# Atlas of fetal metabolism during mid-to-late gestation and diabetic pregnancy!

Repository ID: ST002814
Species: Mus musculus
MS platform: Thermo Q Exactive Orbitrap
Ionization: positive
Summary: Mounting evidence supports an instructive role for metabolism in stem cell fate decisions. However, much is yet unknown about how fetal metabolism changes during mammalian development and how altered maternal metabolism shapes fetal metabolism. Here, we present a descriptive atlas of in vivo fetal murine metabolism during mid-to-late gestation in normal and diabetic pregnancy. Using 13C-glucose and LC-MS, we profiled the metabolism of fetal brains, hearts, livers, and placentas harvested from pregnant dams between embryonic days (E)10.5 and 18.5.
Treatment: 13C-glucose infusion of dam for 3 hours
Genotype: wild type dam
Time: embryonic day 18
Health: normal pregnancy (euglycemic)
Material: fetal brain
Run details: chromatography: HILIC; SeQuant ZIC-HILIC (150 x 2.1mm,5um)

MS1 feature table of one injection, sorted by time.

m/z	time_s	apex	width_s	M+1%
194.1168	549	1.2e5	397	-
617.8205	549	8.5e4	31	68
282.0992	549	8.0e4	28	-
203.0209	549	6.2e4	21	-
228.1222	549	5.9e4	82	-
203.0849	549	5.8e4	21	-
181.0700	549	4.8e4	15	-
198.0757	549	3.9e4	18	-
176.9608	549	3.9e4	31	-
617.6954	549	3.4e4	25	-
284.0823	549	3.4e4	22	-
176.0911	549	3.3e4	50	-
279.6848	549	3.2e4	25	-
249.0454	549	3.0e4	18	-
289.0372	549	2.9e4	15	-
193.1327	549	2.6e4	160	-
276.0731	549	2.5e4	19	-
496.9685	549	2.5e4	22	-
247.0388	549	2.2e4	15	-
93.0651	549	2.1e4	68	-
76.0212	549	1.9e4	34	-
202.9763	549	1.9e4	15	-
284.1326	549	1.7e4	28	-
198.1117	549	1.6e4	174	-
139.0497	549	1.4e4	83	-
126.0870	549	1.4e4	13	-
264.0459	552	1.1e5	19	-
618.0711	552	9.4e4	25	-
267.0557	552	8.3e4	16	-
432.0645	552	7.8e4	16	35
618.1968	552	6.4e4	37	-
246.0355	552	4.8e4	18	-
286.0277	552	4.6e4	15	-
290.0623	552	4.3e4	16	-
281.0723	552	4.3e4	25	-
212.0529	552	4.3e4	46	-
212.1108	552	4.3e4	59	-
706.0801	552	4.2e4	31	-
265.0494	552	3.9e4	19	-
238.0181	552	3.7e4	16	-
398.9919	552	3.5e4	25	-
256.9266	552	3.5e4	25	-
434.0714	552	3.4e4	13	-
287.0316	552	3.1e4	19	-
317.0412	552	2.7e4	13	-
298.9915	552	2.3e4	15	-
308.1529	552	2.3e4	19	-
240.0249	552	2.2e4	13	-
212.3405	552	2.1e4	129	-
289.1130	552	2.1e4	37	-
150.0577	552	1.9e4	126	-
512.9459	552	1.8e4	13	-
481.0779	552	1.8e4	18	-
301.0152	552	1.7e4	22	-
193.9875	552	1.5e4	22	-
358.8743	552	1.4e4	16	-
104.0425	552	1.2e4	27	-
313.0278	556	1.2e5	19	-
219.0044	556	1.2e5	19	-
274.0390	556	1.1e5	19	-
308.0742	556	9.3e4	19	-
275.0424	556	9.2e4	19	-
276.0457	556	8.3e4	19	-
237.0148	556	8.0e4	19	-
291.0461	556	7.7e4	19	-
353.1324	556	5.5e4	19	-
220.0077	556	5.5e4	19	-
277.0491	556	5.1e4	19	-
314.0313	556	4.8e4	16	-
705.9373	556	4.0e4	27	-
315.0347	556	3.9e4	16	-
309.0756	556	3.9e4	19	-
221.0108	556	3.7e4	19	-
222.0143	556	3.6e4	16	-
316.0385	556	3.4e4	13	-
329.0031	556	3.2e4	187	-
237.1950	556	3.2e4	557	-
292.0497	556	3.1e4	16	-
122.0809	556	3.0e4	200	-
293.0526	556	2.7e4	13	-
218.1236	556	2.4e4	16	-
332.0521	556	2.4e4	19	-
278.0529	556	2.3e4	16	-
166.0856	556	2.3e4	95	-
255.0251	556	2.2e4	13	-
140.9942	556	2.1e4	13	-
312.0859	556	2.0e4	13	-
250.0370	556	1.9e4	38	-
316.0779	556	1.9e4	12	-
213.0471	556	1.8e4	12	-
231.0101	559	1.0e5	25	-
303.0460	559	6.3e4	22	27
195.0871	559	4.7e4	235	-
346.1230	559	4.0e4	22	-
321.0566	559	3.7e4	19	-
160.0962	559	3.6e4	351	-
261.1196	559	3.3e4	49	-
347.1655	559	3.0e4	12	-
161.1278	559	2.5e4	22	-
278.9085	559	2.0e4	22	-
